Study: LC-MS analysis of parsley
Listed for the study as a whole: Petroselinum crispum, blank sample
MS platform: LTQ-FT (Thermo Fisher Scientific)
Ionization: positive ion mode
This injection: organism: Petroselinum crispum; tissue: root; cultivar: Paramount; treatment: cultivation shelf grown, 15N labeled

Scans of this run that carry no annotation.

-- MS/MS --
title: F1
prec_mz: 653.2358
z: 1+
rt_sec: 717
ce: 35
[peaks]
321.1794 276;
487.2210 516;
505.1183 949;
536.9715 312;
554.9555 1000;
635.1311 516

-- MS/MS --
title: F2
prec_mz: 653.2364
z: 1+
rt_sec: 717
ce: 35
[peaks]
320.9361 134;
425.2858 121;
505.0466 971;
554.8183 1000

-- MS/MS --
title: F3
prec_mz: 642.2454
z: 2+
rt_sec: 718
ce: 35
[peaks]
249.1121 264;
335.3954 834;
381.1659 219;
494.2601 325;
543.9374 1000

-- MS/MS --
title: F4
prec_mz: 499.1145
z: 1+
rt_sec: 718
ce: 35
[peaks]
233.7320 36;
333.2111 98;
337.1361 84;
350.0742 40;
351.1786 1000;
471.1593 29

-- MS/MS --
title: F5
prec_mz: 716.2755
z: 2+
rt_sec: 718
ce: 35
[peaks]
506.9897 224;
553.7128 194;
568.0429 1000;
618.5233 224;
669.9006 227;
697.9879 183

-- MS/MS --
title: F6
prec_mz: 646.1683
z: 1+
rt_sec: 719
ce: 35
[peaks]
298.9933 37;
317.0318 100;
351.2841 50;
453.4734 41;
479.8922 63;
496.9288 99;
498.0064 1000;
548.4435 112;
554.2114 131

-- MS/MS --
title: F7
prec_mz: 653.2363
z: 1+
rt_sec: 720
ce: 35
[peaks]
324.9148 283;
358.2990 134;
457.2008 91;
491.2674 154;
503.3347 91;
504.2282 123;
504.9525 1000;
555.0496 316

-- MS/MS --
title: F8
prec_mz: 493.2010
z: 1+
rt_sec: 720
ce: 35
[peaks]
148.9747 1000;
321.0327 293;
373.2087 268;
379.0839 397

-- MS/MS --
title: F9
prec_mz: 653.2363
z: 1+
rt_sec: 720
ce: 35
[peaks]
288.3931 700;
506.2196 1000

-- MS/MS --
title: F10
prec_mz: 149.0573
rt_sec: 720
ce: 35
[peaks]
102.9583 60;
130.9011 1000

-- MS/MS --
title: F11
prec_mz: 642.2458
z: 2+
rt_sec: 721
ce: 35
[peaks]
308.4792 180;
333.3076 93;
335.5400 1000;
475.1149 103;
494.2828 171;
544.0093 379

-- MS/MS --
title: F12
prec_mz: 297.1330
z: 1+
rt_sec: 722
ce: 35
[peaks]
104.9745 23;
130.9304 52;
134.9430 23;
148.9268 1000;
279.0231 23;
281.1314 41
